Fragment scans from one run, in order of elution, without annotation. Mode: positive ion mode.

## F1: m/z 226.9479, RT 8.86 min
80.9492,7 / 90.9773,100 / 99.0046,13 / 121.9743,11 / 128.0673,6 / 158.9651,32 / 160.9662,10 / 167.0641,6 / 170.1277,6 / 181.9710,6
184.9825,17 / 201.0881,5 / 210.0900,8

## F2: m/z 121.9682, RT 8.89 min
80.9424,1 / 95.0630,1 / 98.9511,1 / 100.9509,1 / 104.9559,1 / 121.9661,100

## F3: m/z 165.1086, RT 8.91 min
82.0289,5 / 83.0599,21 / 84.0438,8 / 85.1068,6 / 95.0597,3 / 107.0589,8 / 108.0518,4 / 121.9685,5 / 122.0845,4 / 123.0942,7
124.0556,11 / 124.0880,100 / 125.0800,29 / 126.0718,4 / 135.0722,4 / 136.0804,4 / 147.0541,4 / 147.0801,4 / 148.0844,32 / 149.0692,12
150.0137,5 / 150.0630,4

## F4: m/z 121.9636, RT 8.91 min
80.9379,1 / 83.0609,1 / 97.9717,1 / 98.9508,1 / 103.9578,1 / 121.9659,100

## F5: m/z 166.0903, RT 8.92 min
84.0445,7 / 107.0589,7 / 122.0685,2 / 124.0861,100 / 125.0746,11 / 148.0833,8 / 149.0832,6 / 150.0648,2

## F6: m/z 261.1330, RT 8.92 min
90.9754,13 / 119.0888,4 / 126.0242,5 / 128.9497,3 / 135.0033,4 / 152.1179,5 / 160.0889,4 / 173.1111,5 / 176.0955,7 / 182.0997,4
188.0950,4 / 200.9450,5 / 202.1295,4 / 203.1017,3 / 214.9935,5 / 218.1412,4 / 220.8623,5 / 221.0327,3 / 229.0833,3 / 259.0819,3
259.1169,8 / 261.1295,100

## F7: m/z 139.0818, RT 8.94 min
80.9503,38 / 94.0701,36 / 96.0540,44 / 96.0666,42 / 99.0930,48 / 121.0755,100 / 122.0648,38

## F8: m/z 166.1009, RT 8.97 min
123.0814,2 / 124.0868,93 / 125.0805,15 / 126.0866,3 / 148.0873,7 / 149.0868,4 / 154.8167,3 / 166.0975,100

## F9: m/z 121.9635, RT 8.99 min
83.0595,1 / 98.9496,1 / 108.9497,1 / 114.9789,1 / 121.9658,100

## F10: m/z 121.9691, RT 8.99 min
82.0647,1 / 98.9503,1 / 102.0704,1 / 103.9551,1 / 119.0089,1 / 121.9658,100

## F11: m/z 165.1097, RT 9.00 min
80.0555,3 / 83.0623,9 / 84.0431,6 / 105.0370,2 / 107.0586,3 / 111.0555,4 / 121.0749,3 / 122.0694,3 / 124.0654,2 / 124.0869,100
125.0727,19 / 125.1058,3 / 148.0849,10 / 149.0846,10

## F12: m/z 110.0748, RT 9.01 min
82.9391,3 / 83.0581,7 / 88.0055,11 / 97.0095,19 / 98.0126,7 / 106.0176,10 / 110.0716,100

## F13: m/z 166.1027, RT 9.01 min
83.0628,10 / 84.0551,3 / 85.0375,3 / 98.0759,3 / 107.0850,3 / 108.0547,3 / 124.0549,4 / 124.0867,100 / 125.0848,16 / 139.0939,3
148.0855,10 / 149.0752,8 / 150.0469,3 / 150.0667,4 / 150.8259,2 / 150.9969,3

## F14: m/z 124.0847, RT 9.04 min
83.0608,2 / 124.0866,100

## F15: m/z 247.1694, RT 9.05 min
94.0658,3 / 105.0037,3 / 123.0674,3 / 123.0932,2 / 124.0859,100 / 125.0886,4 / 159.0647,3 / 164.1170,5 / 165.1110,7 / 184.2075,3
189.1166,11 / 190.0020,5 / 191.0239,3 / 204.1469,2 / 205.1159,3 / 206.1397,5 / 218.0682,2 / 245.1505,2 / 247.1675,23

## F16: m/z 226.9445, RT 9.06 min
90.9512,5 / 90.9761,100 / 108.9844,9 / 117.9794,10 / 145.0543,8 / 148.0896,5 / 158.0715,7 / 158.9642,64 / 159.0633,7 / 159.9702,7
162.9942,8 / 164.9226,6 / 184.9854,11 / 188.1087,5 / 203.0325,5 / 205.0113,12 / 219.0175,5 / 225.0670,7

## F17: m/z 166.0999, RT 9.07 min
80.9496,2 / 83.0602,5 / 107.0594,2 / 124.0863,58 / 125.0852,8 / 126.0678,4 / 148.0872,12 / 149.0882,3 / 166.0979,100

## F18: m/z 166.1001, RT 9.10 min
81.0419,2 / 83.0602,3 / 84.0594,1 / 96.0897,1 / 106.0643,1 / 123.0889,2 / 124.0287,1 / 124.0861,44 / 125.0808,12 / 126.0859,2
148.0844,6 / 149.0843,3 / 150.1166,1 / 166.0980,100

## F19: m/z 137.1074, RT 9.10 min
96.0458,6 / 97.0783,11 / 109.0759,8 / 120.0786,5 / 122.0850,4 / 137.1055,100

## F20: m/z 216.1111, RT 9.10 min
80.9466,100 / 87.0395,31 / 90.9785,30 / 95.0628,28 / 121.9734,27 / 130.0676,32 / 158.9278,30 / 162.0979,35 / 175.0959,27 / 175.1252,27
176.0826,45 / 191.9929,28 / 198.0569,26

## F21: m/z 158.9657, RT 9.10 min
90.9541,4 / 90.9766,100 / 99.0997,5 / 123.9692,7 / 131.0448,5 / 143.0554,8 / 144.0606,6 / 153.9562,7 / 158.9619,15

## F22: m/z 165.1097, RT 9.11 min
83.0599,10 / 84.0432,3 / 107.0594,4 / 108.0631,3 / 124.0874,100 / 125.0786,16 / 126.0193,2 / 126.0837,2 / 137.0640,3 / 137.1079,3
148.0860,27 / 149.0674,3 / 151.9424,2 / 165.1130,97

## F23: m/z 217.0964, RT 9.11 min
80.9480,100 / 134.0662,43 / 134.0952,34 / 147.0918,26 / 151.9367,31 / 156.9447,21 / 159.0897,19 / 160.0077,33 / 161.1057,22 / 162.1046,33
172.1109,29 / 175.0611,43 / 175.1106,33 / 176.1203,34 / 199.0249,22 / 203.1201,35

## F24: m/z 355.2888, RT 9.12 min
82.9453,52 / 90.9775,60 / 167.0688,58 / 169.0336,46 / 175.1163,50 / 213.0131,48 / 216.9212,79 / 217.0589,40 / 218.9126,33 / 226.9547,60
231.1456,54 / 236.1841,50 / 267.1518,38 / 272.1259,54 / 284.1700,48 / 285.8019,44 / 311.1367,42 / 311.1661,33 / 338.3452,42 / 353.1082,44
353.1906,69 / 353.2519,100 / 353.2987,50

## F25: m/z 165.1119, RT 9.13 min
83.0627,11 / 95.0615,2 / 96.0782,2 / 107.0634,6 / 108.0599,3 / 123.0929,3 / 124.0870,100 / 125.0725,12 / 125.0804,16 / 136.0704,2
136.9771,3 / 137.1138,3 / 147.0914,3 / 148.0878,15 / 149.0814,4 / 165.1148,58

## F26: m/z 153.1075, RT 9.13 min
85.0753,44 / 96.0799,42 / 110.0709,56 / 111.0528,27 / 111.0948,79 / 112.0565,23 / 153.1050,100

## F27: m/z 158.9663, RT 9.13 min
90.9764,100 / 93.9082,5 / 98.0676,6 / 121.9683,6 / 135.9740,7 / 144.0676,5 / 153.9829,5

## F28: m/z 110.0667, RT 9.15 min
88.0073,28 / 97.0101,100 / 100.0134,33 / 106.0135,52 / 108.0280,23

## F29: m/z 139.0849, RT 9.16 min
96.0782,74 / 115.9638,47 / 116.9719,100 / 121.0765,65 / 123.0529,59

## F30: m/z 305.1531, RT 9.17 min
82.0681,23 / 113.0597,27 / 125.0288,32 / 149.0708,28 / 151.0946,55 / 155.9637,29 / 162.0933,31 / 170.0272,100 / 179.0102,24 / 179.0609,39
182.8972,27 / 184.0884,33 / 190.0208,36 / 191.0090,56 / 202.1048,24 / 212.2407,25 / 218.1516,29 / 224.0883,25 / 250.1031,40 / 258.0134,37
259.1129,37 / 265.1192,27 / 282.0414,28 / 302.9189,36 / 303.0668,32 / 303.1427,93

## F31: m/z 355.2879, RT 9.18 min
80.9453,44 / 90.9719,38 / 124.0719,56 / 158.9638,38 / 163.0317,35 / 166.0904,33 / 197.1510,33 / 199.9910,37 / 214.1092,38 / 214.1417,90
217.0854,35 / 221.0768,35 / 237.1028,75 / 242.1380,42 / 242.8517,40 / 245.9138,60 / 286.9033,40 / 295.1194,37 / 295.1616,85 / 297.1585,50
309.2281,37 / 310.2830,50 / 316.9781,42 / 336.2719,38 / 337.2015,48 / 352.8967,35 / 353.0801,46 / 353.1875,75 / 353.2579,100

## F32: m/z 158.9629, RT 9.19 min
90.9767,100 / 91.9779,5 / 131.9736,4 / 135.9898,3 / 157.1017,6

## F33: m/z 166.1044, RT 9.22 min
84.0486,2 / 84.0643,2 / 124.0370,2 / 124.0868,100 / 125.0786,12 / 125.1060,4 / 148.0883,8 / 149.0866,3

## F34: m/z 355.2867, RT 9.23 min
87.9776,2 / 90.9745,3 / 101.0724,2 / 104.0079,2 / 144.0856,2 / 158.9670,6 / 174.0877,2 / 183.0923,2 / 205.0202,2 / 208.9173,2
218.9146,2 / 221.1134,2 / 226.9534,2 / 230.1376,2 / 231.1500,2 / 269.1141,3 / 270.1925,2 / 272.1487,2 / 286.8391,2 / 289.0994,2
295.0738,3 / 339.2190,2 / 353.1715,3 / 353.2708,4 / 355.2825,100

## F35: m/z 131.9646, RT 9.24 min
121.9657,100 / 122.9673,4 / 123.9641,5

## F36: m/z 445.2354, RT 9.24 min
101.0738,4 / 102.0680,2 / 105.0750,3 / 156.0208,3 / 158.9618,2 / 161.0686,3 / 166.0237,2 / 169.0826,3 / 181.0816,2 / 183.0695,5
184.8863,4 / 190.0174,3 / 195.9598,5 / 208.8667,3 / 226.9459,8 / 242.8367,3 / 243.1164,3 / 264.0284,3 / 267.1693,3 / 278.9075,3
293.0741,2 / 295.8842,4 / 301.1526,3 / 312.9221,3 / 315.0890,4 / 337.1041,3 / 342.1929,2 / 359.7516,2 / 375.1291,2 / 399.2370,6
442.3139,3 / 443.1793,3 / 443.2275,6 / 443.2921,9 / 443.3339,45 / 445.2388,100

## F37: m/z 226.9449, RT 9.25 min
90.9765,100 / 117.9836,3 / 119.9764,3 / 123.0925,2 / 158.9637,39 / 159.0841,3 / 159.9719,3 / 161.9739,2 / 163.9668,6 / 174.0091,3
176.9745,3 / 184.0900,4 / 202.9699,5 / 205.0031,4 / 213.1088,3 / 225.0933,4

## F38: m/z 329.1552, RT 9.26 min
87.9747,4 / 89.9793,4 / 90.9741,13 / 105.0330,6 / 124.0834,7 / 134.9858,6 / 146.9084,5 / 149.0606,27 / 162.9947,4 / 173.0081,4
180.0754,7 / 183.0533,7 / 190.0140,8 / 195.9712,6 / 197.0826,7 / 204.0636,5 / 207.1244,24 / 214.8795,6 / 217.1954,5 / 228.1481,5
239.1209,6 / 245.0719,4 / 254.9901,4 / 255.9997,4 / 258.9679,5 / 260.0609,4 / 275.1550,5 / 283.1721,4 / 284.8125,5 / 291.1638,4
327.1397,5 / 327.1607,7 / 327.2242,6 / 327.2477,9 / 327.3449,6 / 329.1543,100

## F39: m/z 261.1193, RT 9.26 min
90.9767,56 / 108.0694,74 / 108.9910,85 / 147.0516,53 / 158.9662,68 / 161.0788,62 / 161.0961,47 / 161.1180,65 / 179.0971,79 / 189.0880,59
189.1192,74 / 193.0106,56 / 195.0027,62 / 203.0867,100 / 203.1523,68 / 218.0851,59 / 218.1378,68 / 219.0953,59 / 220.0806,50 / 243.1477,53
243.8868,79

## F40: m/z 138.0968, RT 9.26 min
96.0848,61 / 98.0595,100 / 110.0550,63 / 110.0783,56 / 111.0884,68 / 120.0794,59 / 121.0445,66

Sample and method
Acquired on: impact
Study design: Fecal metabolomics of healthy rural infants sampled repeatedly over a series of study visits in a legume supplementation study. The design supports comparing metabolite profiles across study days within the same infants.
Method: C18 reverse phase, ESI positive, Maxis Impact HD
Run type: blank
Study: Malawi Legume Study
Repository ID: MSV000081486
